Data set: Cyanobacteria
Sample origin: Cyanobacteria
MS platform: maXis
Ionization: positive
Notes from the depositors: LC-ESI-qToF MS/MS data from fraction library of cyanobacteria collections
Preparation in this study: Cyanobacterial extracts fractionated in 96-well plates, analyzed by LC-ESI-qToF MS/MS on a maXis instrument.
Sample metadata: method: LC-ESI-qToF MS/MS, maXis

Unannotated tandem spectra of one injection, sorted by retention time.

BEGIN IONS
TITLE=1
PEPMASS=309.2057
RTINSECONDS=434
148.1171 3
163.0809 3
164.0813 3
184.8563 3
203.1108 3
207.1701 3
215.9499 3
221.1519 3
226.9551 3
249.0570 3
270.3182 4
271.1817 3
285.1322 3
309.2039 100
END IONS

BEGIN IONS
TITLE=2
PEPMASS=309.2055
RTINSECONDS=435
107.9668 5
135.0573 4
153.0063 5
195.0629 5
214.0706 6
218.8642 4
227.2280 4
227.8768 4
236.1406 4
250.1515 4
267.1819 8
290.1892 4
307.2080 13
309.2029 100
END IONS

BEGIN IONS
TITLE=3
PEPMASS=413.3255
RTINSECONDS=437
127.1481 4
129.0561 4
200.1463 4
226.0597 4
270.1570 4
292.1385 5
315.1739 5
356.2833 6
367.1545 5
374.1513 4
392.6970 5
407.2932 4
411.3037 10
413.3240 100
END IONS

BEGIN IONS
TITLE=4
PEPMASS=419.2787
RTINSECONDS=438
151.0942 7
215.1316 7
257.1755 7
291.0880 6
307.2631 7
349.1786 10
351.2564 7
355.2824 10
366.7614 7
371.2039 8
416.2859 10
417.1960 7
417.2724 8
419.2765 100
END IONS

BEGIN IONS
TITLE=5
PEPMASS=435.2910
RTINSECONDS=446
121.0665 6
165.1231 6
203.1788 6
214.2480 7
230.2170 7
277.1995 6
298.1836 6
311.2216 6
336.2523 6
357.3582 6
359.1552 10
369.6985 9
377.1908 6
433.2918 100
END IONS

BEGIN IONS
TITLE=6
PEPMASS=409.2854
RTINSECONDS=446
119.0319 31
133.0867 31
135.0826 27
170.0779 28
223.1661 37
226.9491 38
243.1403 30
366.8632 28
371.1733 28
391.3409 100
392.1683 26
392.3452 48
393.4148 34
406.3775 28
END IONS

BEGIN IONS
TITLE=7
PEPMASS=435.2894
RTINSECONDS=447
113.0568 6
127.0558 6
154.9818 7
191.0719 8
219.1759 6
269.1205 6
275.1914 6
299.1429 7
318.2229 7
359.2567 7
420.3329 7
433.1937 6
433.2917 100
435.2856 46
END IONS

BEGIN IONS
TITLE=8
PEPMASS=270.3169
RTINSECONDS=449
163.1113 8
181.1301 6
185.1270 7
193.1576 6
202.9916 6
220.9328 7
235.2023 6
250.7749 7
270.3152 100
END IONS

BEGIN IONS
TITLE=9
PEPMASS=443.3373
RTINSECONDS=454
91.0581 6
140.0666 7
149.0536 5
235.1323 6
239.2428 5
339.1346 6
370.6829 6
376.3218 5
419.1064 5
424.8138 5
440.7708 7
441.2774 10
441.3156 10
443.3340 100
END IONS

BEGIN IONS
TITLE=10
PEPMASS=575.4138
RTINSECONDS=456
129.0561 9
145.1072 7
158.9644 8
179.1109 8
195.1046 7
217.0776 7
254.1114 7
311.1658 7
339.8939 10
438.3007 7
573.3044 8
573.3451 7
573.3997 6
575.4128 100
END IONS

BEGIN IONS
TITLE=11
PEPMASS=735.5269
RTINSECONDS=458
158.9592 10
232.9004 13
283.1862 9
290.9420 9
320.2289 9
341.2121 12
470.2292 10
491.7872 10
558.3012 9
600.7841 10
609.0372 9
694.3453 9
732.4484 10
735.5243 100
END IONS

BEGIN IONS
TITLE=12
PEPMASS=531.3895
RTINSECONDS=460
122.1024 9
169.0542 7
183.1798 8
202.9804 10
212.0340 7
311.1130 10
343.2521 9
373.1817 7
410.8839 8
421.0930 8
460.8764 9
501.7596 10
514.2076 9
531.3826 100
END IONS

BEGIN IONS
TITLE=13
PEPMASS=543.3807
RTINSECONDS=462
97.9725 3
234.1098 5
235.2239 4
275.1364 4
288.9224 3
413.7007 3
416.2815 3
479.3225 4
482.3370 5
511.3517 13
512.3520 4
513.3831 7
514.3656 3
543.3761 100
END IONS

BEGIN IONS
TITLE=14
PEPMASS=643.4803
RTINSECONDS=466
109.0595 4
129.0675 4
145.0977 5
200.9272 4
237.1144 4
246.1573 4
248.1348 4
267.1820 4
270.1834 4
288.2330 4
356.2976 4
568.2692 4
575.1266 4
643.4764 100
END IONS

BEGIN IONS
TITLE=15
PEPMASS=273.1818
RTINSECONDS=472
93.0689 9
111.0806 5
118.0934 5
212.2072 17
224.9476 5
229.2150 12
230.2176 20
230.2532 6
231.1752 7
231.2197 7
248.2315 9
255.1750 5
271.3180 6
273.1804 100
END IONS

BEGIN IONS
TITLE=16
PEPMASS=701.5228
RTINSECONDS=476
226.9524 2
261.1750 1
273.1512 1
319.1193 1
354.6740 1
463.2088 1
533.3985 1
583.2313 1
591.3151 1
652.1092 1
665.8734 1
689.0182 1
699.7803 1
701.5197 100
END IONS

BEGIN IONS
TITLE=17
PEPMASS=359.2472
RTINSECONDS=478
147.0823 3
157.0955 5
158.9644 3
169.0803 3
169.1061 3
185.0163 3
185.1002 3
213.1166 3
215.1758 3
299.1368 3
308.7166 3
343.7393 3
344.1712 3
359.2456 100
END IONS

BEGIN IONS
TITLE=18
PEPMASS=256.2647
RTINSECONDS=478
88.0466 2
94.9254 2
102.0879 2
126.8857 2
136.1164 1
161.1475 2
164.1427 2
172.1688 2
195.1380 2
210.0623 2
223.1248 2
236.9366 2
256.2638 100
END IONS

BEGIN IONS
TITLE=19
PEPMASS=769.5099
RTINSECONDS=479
145.0641 5
235.1539 6
321.1845 5
566.9175 5
614.8972 5
626.2860 5
701.3971 5
701.5170 100
702.5188 56
703.5196 15
704.5281 6
765.5309 11
766.5099 6
767.4523 5
END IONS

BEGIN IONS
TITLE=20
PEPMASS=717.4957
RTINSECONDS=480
135.0827 10
139.0720 8
158.9635 9
185.1354 11
226.9549 17
361.2748 9
367.3072 9
446.0853 9
535.3211 9
542.7607 10
575.3698 8
580.3120 13
632.7778 11
717.4885 100
END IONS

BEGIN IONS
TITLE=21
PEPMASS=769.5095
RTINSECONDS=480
267.1591 5
346.1642 6
359.2457 8
364.2443 6
420.2686 5
427.3447 7
498.9151 7
701.5175 100
702.5193 28
703.5225 14
718.6967 5
734.0809 8
765.5150 6
769.5075 10
END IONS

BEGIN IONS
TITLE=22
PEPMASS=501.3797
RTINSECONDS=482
146.1231 6
154.0692 5
180.1352 5
185.1055 6
226.9541 19
297.2052 6
318.1795 6
322.1723 15
336.9135 6
359.2423 6
362.9297 6
453.2515 7
463.0326 6
501.3737 100
END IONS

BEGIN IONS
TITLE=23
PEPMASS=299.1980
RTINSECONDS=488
122.1068 11
130.1005 8
138.1370 8
139.1494 9
143.1026 10
146.0991 9
188.0279 9
220.9360 10
226.1525 8
258.2890 9
289.1932 9
297.1880 8
297.2386 9
299.1960 100
END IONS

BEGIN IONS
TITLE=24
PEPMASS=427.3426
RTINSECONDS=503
185.1299 5
193.1053 5
226.9503 16
231.1030 7
251.1756 6
254.1114 5
288.9220 10
334.6525 5
340.3197 5
356.9187 5
363.0095 6
365.2389 6
425.3107 7
427.3374 100
END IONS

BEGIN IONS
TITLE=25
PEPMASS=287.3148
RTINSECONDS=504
110.1054 32
187.1203 36
214.2337 32
219.1087 32
220.9251 29
249.1201 52
271.0706 41
276.1636 39
285.2911 33
287.3109 100
END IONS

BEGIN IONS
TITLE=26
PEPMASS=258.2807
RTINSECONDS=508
102.0870 7
103.0545 10
160.0026 7
163.1498 10
187.1014 6
196.9132 7
197.1115 10
197.1814 8
217.0221 8
224.1607 9
240.2693 8
243.2273 7
256.2605 22
258.2780 100
END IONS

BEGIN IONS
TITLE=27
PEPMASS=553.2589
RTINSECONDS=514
123.0809 8
226.9524 11
227.1533 11
231.1756 9
266.2555 9
452.8449 9
478.2829 9
499.2663 12
535.3210 9
545.2721 10
551.2905 9
551.3221 15
551.3581 15
553.2563 100
END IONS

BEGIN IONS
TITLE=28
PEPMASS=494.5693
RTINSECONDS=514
126.0441 7
155.0887 7
242.2507 7
242.2853 8
270.3141 9
271.3196 7
292.9965 6
350.2346 7
356.9036 6
409.1470 6
413.3406 7
483.2929 6
492.4052 19
494.5636 100
END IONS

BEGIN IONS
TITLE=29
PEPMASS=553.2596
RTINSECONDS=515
109.1010 5
112.0856 3
263.2210 4
268.1228 4
349.0212 4
349.2034 3
377.3264 4
442.2272 4
507.3659 4
511.8634 4
533.4396 3
537.5076 5
550.6265 3
553.2541 100
END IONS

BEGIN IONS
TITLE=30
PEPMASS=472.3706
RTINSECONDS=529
287.1958 38
288.9321 38
354.8604 42
367.2302 41
371.2535 35
405.1584 38
406.8989 36
417.3230 35
431.8982 42
452.3656 39
469.3629 24
472.3696 100
END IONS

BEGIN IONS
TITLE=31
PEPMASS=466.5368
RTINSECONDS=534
219.0380 4
242.2972 3
274.1959 3
275.2383 3
277.1501 3
282.2161 3
296.7286 3
307.2984 3
355.2324 3
408.2539 3
425.1525 3
446.2283 3
452.3665 3
466.5346 100
END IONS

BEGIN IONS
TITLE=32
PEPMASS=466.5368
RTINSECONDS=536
193.1189 3
197.1279 3
221.1166 3
236.2077 3
244.1500 3
262.9294 3
354.3247 3
381.1283 3
419.1101 3
420.2314 3
421.3582 4
448.8930 3
450.3828 3
466.5344 100
END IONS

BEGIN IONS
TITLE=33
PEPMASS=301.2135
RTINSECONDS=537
102.0627 6
104.0772 5
159.1425 6
159.9092 5
184.8916 6
202.2438 8
240.2377 19
241.2417 5
246.1698 5
257.2438 28
258.2484 23
259.2472 6
276.2607 12
301.2112 100
END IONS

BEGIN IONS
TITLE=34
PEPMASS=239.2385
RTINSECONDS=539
90.0391 25
91.0551 20
95.0873 100
109.1004 85
113.1311 21
123.1161 24
133.1074 20
137.1360 26
156.9932 58
173.1021 22
179.1789 27
201.0172 19
236.1281 25
239.2361 29
END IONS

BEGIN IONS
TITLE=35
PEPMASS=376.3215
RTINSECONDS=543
109.1072 58
123.1139 47
133.0868 66
191.9811 63
201.0200 53
213.0437 49
216.1898 49
219.1644 51
282.1356 53
295.1981 100
306.1861 49
313.2110 47
317.1733 49
367.6960 63
END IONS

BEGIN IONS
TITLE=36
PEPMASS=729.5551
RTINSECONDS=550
137.0584 7
179.1055 8
200.9524 13
207.1072 7
211.0730 7
226.9706 8
361.2142 7
407.1526 10
494.5722 7
573.3948 7
663.4659 7
685.4329 11
703.6862 9
729.5505 100
END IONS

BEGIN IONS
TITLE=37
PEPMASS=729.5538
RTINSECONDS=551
127.0785 4
163.0757 5
271.0671 4
312.2654 4
384.1301 3
401.3260 4
441.3475 4
447.2693 4
610.2612 4
613.5302 3
651.4627 4
726.4796 5
727.4848 5
729.5473 100
END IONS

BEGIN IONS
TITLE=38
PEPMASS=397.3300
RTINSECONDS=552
141.9550 8
162.9667 8
171.0268 7
183.0722 7
184.9784 7
190.0091 7
207.9704 7
212.0864 7
239.2368 7
331.1555 8
351.1777 8
394.4068 7
395.1780 7
397.3279 100
END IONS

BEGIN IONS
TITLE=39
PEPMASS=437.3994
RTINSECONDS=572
165.1361 6
179.1110 6
243.9421 6
295.1469 6
301.2160 9
332.1632 6
371.1662 8
375.2727 6
395.7639 6
397.7262 6
424.2892 6
431.7876 7
435.2971 6
437.3961 100
END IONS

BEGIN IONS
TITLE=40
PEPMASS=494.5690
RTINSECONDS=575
158.9641 1
210.1137 1
226.9505 4
242.2829 1
251.0900 1
270.3129 1
357.6892 2
359.2870 2
381.2887 2
382.3023 1
461.2562 1
492.3457 2
492.5472 4
494.5653 100
END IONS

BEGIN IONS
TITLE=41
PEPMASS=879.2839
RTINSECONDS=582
116.0514 4
158.9645 3
172.1152 18
173.1202 4
268.0285 4
286.0374 4
361.3393 3
467.5321 3
471.1048 100
472.1081 22
473.1036 58
474.1045 17
475.0976 14
522.5952 3
END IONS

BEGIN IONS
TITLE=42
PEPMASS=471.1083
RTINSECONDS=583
116.0528 17
151.1168 3
172.1162 40
173.1175 5
173.1944 4
184.8840 4
286.0303 9
287.0453 3
295.0107 3
437.1234 4
467.5348 4
468.5431 7
469.5530 4
471.1065 100
END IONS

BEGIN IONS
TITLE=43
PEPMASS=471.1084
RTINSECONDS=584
57.0827 3
116.0530 12
128.1411 3
172.1162 22
173.1188 12
174.1131 5
242.2879 3
288.0363 4
432.8054 2
454.4177 2
468.5400 10
468.7592 3
469.3401 5
471.1054 100
END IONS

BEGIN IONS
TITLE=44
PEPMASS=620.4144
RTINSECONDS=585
220.9479 8
246.1697 11
351.2037 8
381.2534 9
404.3063 8
443.2565 9
577.2809 7
587.4248 7
617.4261 8
617.4383 9
617.4745 14
618.3947 9
618.4526 19
620.4097 100
END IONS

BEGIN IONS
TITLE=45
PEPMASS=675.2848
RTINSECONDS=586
535.2787 12
549.2845 41
550.2863 21
551.2852 7
557.2510 9
571.2677 16
572.2595 9
573.2825 8
616.2626 10
631.2890 8
644.2389 7
671.4616 6
672.4547 9
675.2790 100
END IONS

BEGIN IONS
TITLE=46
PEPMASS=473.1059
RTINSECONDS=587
116.0518 13
118.0504 5
128.1407 10
129.9871 5
172.1165 16
198.0766 4
268.0208 4
269.9609 6
356.0807 4
438.8010 4
456.7415 5
471.1032 100
471.3269 6
473.1030 79
END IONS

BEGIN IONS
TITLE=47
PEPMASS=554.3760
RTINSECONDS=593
108.0786 7
123.1141 8
140.9633 8
159.1101 7
312.3327 7
333.1942 8
336.9541 7
387.1010 7
429.3840 8
524.8554 7
543.3828 14
543.8843 11
552.3913 11
554.3727 100
END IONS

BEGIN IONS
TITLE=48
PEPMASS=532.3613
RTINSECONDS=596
135.1104 4
226.9504 4
326.8772 3
395.2252 4
465.2197 4
466.2071 3
469.3022 3
483.0041 3
496.8232 4
521.8733 4
522.3591 4
529.3792 5
530.3934 8
532.3585 100
END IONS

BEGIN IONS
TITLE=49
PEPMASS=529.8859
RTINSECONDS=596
144.0781 44
219.1439 84
226.9499 83
254.1525 56
272.1299 57
274.1826 57
395.2094 49
402.7669 47
409.2999 79
465.2227 66
497.3158 55
521.3689 79
527.3937 100
529.8884 75
END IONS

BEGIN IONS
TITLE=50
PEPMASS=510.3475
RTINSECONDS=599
158.9692 5
254.1491 6
276.1533 6
329.2396 11
452.7893 5
467.7852 6
471.0998 5
471.7938 5
490.5475 5
499.8503 6
507.4397 7
507.5627 10
508.5807 100
510.3451 65
END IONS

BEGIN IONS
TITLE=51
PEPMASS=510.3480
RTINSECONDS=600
144.0754 4
226.9501 8
269.2348 4
276.1498 4
306.8960 6
347.1751 4
373.2080 5
376.2570 4
431.7244 4
449.7870 4
473.1112 4
507.4779 5
508.5794 100
510.3447 87
END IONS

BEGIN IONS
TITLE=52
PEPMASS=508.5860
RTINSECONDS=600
184.8940 8
189.0250 7
226.9519 11
235.1594 7
271.0995 10
271.3171 9
294.2782 7
307.1756 7
442.8637 6
444.3247 6
499.8614 7
506.3076 7
506.5611 13
508.5788 100
END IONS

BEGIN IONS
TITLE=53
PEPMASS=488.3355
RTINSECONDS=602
144.0877 8
146.8555 8
192.0750 9
210.0709 7
226.9584 9
285.0317 7
288.9293 8
355.1385 10
373.7165 11
477.8522 10
485.3648 9
486.3527 13
486.3870 9
488.3336 100
END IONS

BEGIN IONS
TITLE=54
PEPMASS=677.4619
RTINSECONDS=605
277.9658 8
357.1967 7
381.3036 9
449.3027 9
453.3661 9
466.5297 11
467.3184 8
521.2908 9
561.3051 25
566.9174 9
594.2898 8
674.4917 18
675.4970 14
677.4588 100
END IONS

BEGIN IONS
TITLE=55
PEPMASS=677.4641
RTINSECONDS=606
183.0640 7
184.8876 6
250.1046 7
394.3276 7
395.2213 6
404.8267 6
460.3341 6
463.3582 7
561.3137 7
562.3142 7
642.4470 7
673.4695 8
674.5001 8
677.4567 100
END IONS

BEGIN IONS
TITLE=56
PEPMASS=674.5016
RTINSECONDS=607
163.0327 63
211.1019 54
223.0950 58
236.1223 59
263.1250 58
407.4258 57
462.3196 81
466.3148 58
561.3372 100
609.8240 53
642.9365 68
671.5425 62
672.4860 54
674.4946 90
END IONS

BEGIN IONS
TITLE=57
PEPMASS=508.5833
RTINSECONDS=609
203.1476 8
209.1399 5
216.9190 6
226.9611 10
254.2729 5
270.3236 6
271.1751 6
306.9004 9
319.2643 6
410.4655 9
468.4398 5
486.2635 6
506.5736 8
508.5816 100
END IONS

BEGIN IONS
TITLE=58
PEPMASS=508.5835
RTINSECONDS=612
123.0787 8
170.9825 8
226.9433 8
228.0871 9
262.2468 7
271.9330 10
306.8867 9
318.7990 7
320.8777 10
349.7840 7
487.8101 7
491.4611 8
505.2299 7
508.5793 100
END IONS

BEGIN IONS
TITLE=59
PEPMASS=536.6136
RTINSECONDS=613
262.2436 8
307.7975 8
318.7940 11
349.0845 7
414.2353 8
426.8016 8
495.3001 100
496.2981 47
497.2986 15
513.3088 8
533.3243 7
534.5752 12
534.6259 8
536.6133 26
END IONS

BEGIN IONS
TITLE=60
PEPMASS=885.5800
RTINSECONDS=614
226.9510 6
301.1340 5
410.4752 5
413.2644 58
414.2665 15
492.5497 4
494.5651 67
495.2973 100
495.5104 5
495.5657 23
496.2988 49
496.5733 6
497.3080 7
885.5722 6
END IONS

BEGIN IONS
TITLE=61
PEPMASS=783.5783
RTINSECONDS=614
226.9534 9
260.7563 4
301.1408 9
337.1178 4
339.1893 4
368.1731 5
393.2331 5
393.2963 100
394.2977 25
395.3045 4
412.3008 4
413.2633 55
414.2619 13
747.2475 4
END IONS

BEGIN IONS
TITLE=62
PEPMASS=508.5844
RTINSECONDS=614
156.1114 7
181.0899 6
242.2906 8
271.0669 6
285.3539 7
321.2874 6
358.1563 7
362.1222 7
413.2643 12
443.3138 7
492.5465 7
499.8399 9
505.3500 8
508.5806 100
END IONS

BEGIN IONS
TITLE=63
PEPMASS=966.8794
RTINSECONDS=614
119.0905 9
353.1978 9
398.3052 8
413.2662 10
452.4929 8
453.8317 9
456.7365 10
485.3246 9
494.5650 100
495.2961 33
495.5672 44
496.3091 24
496.5690 12
966.8884 10
END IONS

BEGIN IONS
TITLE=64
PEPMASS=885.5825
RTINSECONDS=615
76.1085 5
226.9488 11
413.2657 27
414.2672 8
473.0948 5
493.3947 5
494.5652 60
495.2998 100
495.3749 5
495.5660 23
496.3008 24
496.3790 5
496.5733 7
497.2994 10
END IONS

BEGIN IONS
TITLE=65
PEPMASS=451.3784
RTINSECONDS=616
141.0597 3
173.1281 3
189.0140 4
226.9518 3
228.2252 3
302.1556 3
305.2252 3
318.0560 3
340.1794 2
413.2651 15
431.2600 3
445.0171 3
448.3882 3
451.3737 100
END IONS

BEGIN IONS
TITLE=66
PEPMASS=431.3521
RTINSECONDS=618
109.1005 8
158.9621 8
184.8850 3
226.9527 16
227.9549 5
263.9093 3
267.2762 4
334.7507 3
373.1779 4
377.1293 3
422.2088 3
428.3079 3
429.3011 3
431.3477 100
END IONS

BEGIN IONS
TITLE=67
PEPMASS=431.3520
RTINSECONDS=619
101.0021 3
110.1056 3
127.1147 5
158.9658 10
175.1486 5
184.8921 4
226.9509 26
227.9524 3
250.8833 3
280.9642 5
294.9334 3
429.3036 3
429.3830 4
431.3488 100
END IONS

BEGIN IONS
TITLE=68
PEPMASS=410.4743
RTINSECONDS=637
106.9499 8
128.9659 15
195.0771 12
310.1315 9
365.3346 10
371.1688 12
408.3671 7
410.4708 100
END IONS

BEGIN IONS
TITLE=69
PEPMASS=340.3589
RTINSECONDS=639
101.1041 7
144.1357 6
273.1295 6
274.9416 7
285.1767 6
293.0583 6
308.7170 6
315.9842 7
338.3394 11
340.3572 100
END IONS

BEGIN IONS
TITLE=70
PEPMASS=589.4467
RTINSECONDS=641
155.0714 2
215.0881 3
243.9420 2
320.8635 3
369.2666 2
388.8525 4
456.8454 4
554.3694 3
586.4846 3
587.4127 5
587.4377 4
587.4894 2
587.5628 4
589.4432 100
END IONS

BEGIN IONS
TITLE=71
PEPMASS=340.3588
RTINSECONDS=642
130.1210 5
133.9793 5
142.1163 5
144.1355 6
204.9874 5
215.0648 6
253.1098 6
273.1543 4
292.8977 6
321.3093 5
338.3363 11
340.3561 100
END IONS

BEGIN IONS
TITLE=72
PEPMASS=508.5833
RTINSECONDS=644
158.9635 2
175.9582 2
184.9006 2
226.9516 4
243.9369 2
256.3026 2
306.8965 4
349.2007 2
371.1538 2
414.7738 2
436.0297 2
441.2973 4
506.5818 4
508.5828 100
END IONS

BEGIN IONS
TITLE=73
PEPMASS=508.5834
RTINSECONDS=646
139.0888 2
226.9552 4
256.2964 2
306.9026 5
308.8888 3
338.9525 2
371.1697 2
453.7870 2
465.3582 2
505.3582 2
506.3788 3
506.5469 2
506.5771 2
508.5824 100
END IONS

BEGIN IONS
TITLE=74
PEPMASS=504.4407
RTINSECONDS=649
119.0863 15
184.8917 18
256.3052 18
260.2394 15
320.8614 24
339.2410 18
362.9146 17
388.8471 25
442.4481 20
488.4423 23
501.5290 20
502.3958 20
502.4868 17
504.4362 100
END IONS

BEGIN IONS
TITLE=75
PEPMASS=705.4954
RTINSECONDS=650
158.9631 31
226.9517 54
362.9257 13
363.9344 10
430.9102 56
431.9159 10
494.5601 12
499.9207 10
511.8326 10
566.8961 9
589.3467 10
702.5685 15
703.5698 13
705.4897 100
END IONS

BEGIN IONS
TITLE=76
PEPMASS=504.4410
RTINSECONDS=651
158.9645 47
184.8885 66
185.8918 45
325.3285 50
391.1765 54
392.3569 54
403.3467 49
488.4438 51
498.3155 52
501.3497 52
501.3817 47
502.3887 57
502.5274 62
504.4388 100
END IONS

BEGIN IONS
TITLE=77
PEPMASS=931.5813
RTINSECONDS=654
125.1341 9
226.9510 37
236.9397 9
284.0783 9
384.0799 10
495.5627 13
558.9467 10
643.7144 11
663.3640 10
846.3097 9
864.7372 12
872.9890 10
928.5930 10
931.5698 100
END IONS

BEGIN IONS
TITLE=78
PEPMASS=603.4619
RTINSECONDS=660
137.0958 11
165.1106 9
171.0633 10
200.9639 9
226.9511 15
286.8391 10
382.3617 10
421.7880 12
460.3416 10
499.5023 9
598.4944 9
600.4727 13
601.4706 18
603.4612 100
END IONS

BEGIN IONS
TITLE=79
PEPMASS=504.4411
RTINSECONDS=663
200.9606 14
242.2874 12
256.3033 11
262.2463 11
282.2791 15
299.1121 13
320.8643 50
367.0586 11
388.8583 15
436.9883 12
439.1837 11
502.3648 12
502.4668 12
504.4354 100
END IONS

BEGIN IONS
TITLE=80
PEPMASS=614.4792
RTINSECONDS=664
154.0789 10
176.1557 11
195.1350 9
226.9534 18
273.1453 21
288.2292 9
350.2492 10
392.3064 10
432.3455 9
476.9429 10
514.3895 15
611.4373 9
612.4833 9
614.4733 100
END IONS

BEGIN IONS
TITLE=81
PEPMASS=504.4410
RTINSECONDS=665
184.8873 53
225.0672 47
248.1748 49
252.8771 62
254.8795 49
284.3262 51
320.8578 65
352.7904 48
390.3968 48
420.1866 47
447.0270 47
465.5325 47
502.3710 48
502.4970 100
END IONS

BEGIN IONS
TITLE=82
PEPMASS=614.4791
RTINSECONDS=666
140.1444 9
158.9651 5
226.9539 17
290.2469 6
294.9417 7
502.3800 6
514.3857 8
546.4489 5
565.5699 6
578.3577 9
611.4355 8
612.4107 6
612.6193 7
614.4734 100
END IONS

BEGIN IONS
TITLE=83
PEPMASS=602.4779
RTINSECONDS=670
90.9764 12
134.0689 14
156.0750 11
158.9625 20
226.9537 16
258.9019 14
362.9201 19
374.3139 15
406.3252 16
599.3944 11
599.4844 12
600.4683 13
600.5741 12
602.4723 100
END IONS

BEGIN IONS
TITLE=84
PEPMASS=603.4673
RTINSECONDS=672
173.0810 7
173.1124 7
199.0942 8
226.9571 14
284.8227 9
296.0939 8
345.2197 8
389.9008 9
430.9075 9
434.3153 10
566.8995 9
600.4850 11
601.4659 21
603.4587 100
END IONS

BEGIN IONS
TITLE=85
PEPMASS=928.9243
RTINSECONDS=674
158.9796 9
226.9507 19
252.8790 7
289.1326 7
320.8754 8
409.1556 8
492.5187 10
494.5654 100
495.5679 41
496.5730 8
645.5439 8
656.4926 8
861.5948 8
925.5179 9
END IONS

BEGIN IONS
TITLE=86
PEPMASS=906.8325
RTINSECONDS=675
226.9515 100
227.9567 16
362.9241 24
430.9174 13
468.5210 13
494.5736 14
520.2399 17
575.2700 12
606.2701 16
661.3113 14
702.8673 14
770.8426 19
903.5657 19
904.5620 16
END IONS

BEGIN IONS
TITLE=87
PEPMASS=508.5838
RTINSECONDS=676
165.0542 2
184.8784 2
226.9495 2
242.9296 2
270.3206 2
306.8938 2
441.2944 3
469.3487 2
471.0937 2
476.2915 2
490.4733 2
506.4465 4
506.5647 5
508.5811 100
END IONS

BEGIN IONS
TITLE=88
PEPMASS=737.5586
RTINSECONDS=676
158.9621 12
213.0743 12
226.9499 25
243.0820 21
301.1252 27
302.1287 12
430.9128 34
455.3019 13
469.3134 19
600.4182 22
719.5433 16
720.5451 14
735.4829 17
737.5513 100
END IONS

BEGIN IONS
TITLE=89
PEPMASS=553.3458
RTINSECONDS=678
153.0532 4
264.2395 3
311.2925 3
441.2163 6
497.2785 100
498.2806 45
499.2922 4
515.2943 4
534.5068 3
538.3116 5
550.6050 4
551.4136 3
551.4865 4
553.3480 4
END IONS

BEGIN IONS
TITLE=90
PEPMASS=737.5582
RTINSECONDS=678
158.9625 24
213.0728 13
226.9542 27
301.1259 20
430.9120 32
525.3745 16
609.4353 30
610.4332 13
649.4637 71
650.4635 13
719.5378 18
720.5623 17
735.4788 15
737.5547 100
END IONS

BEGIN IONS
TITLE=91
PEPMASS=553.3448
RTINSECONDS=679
226.9516 7
245.2271 5
441.2128 15
497.2791 100
498.2831 19
499.2831 5
532.4579 9
550.4722 7
550.5912 7
550.6288 21
551.3489 7
551.4918 7
551.6368 6
551.8272 5
END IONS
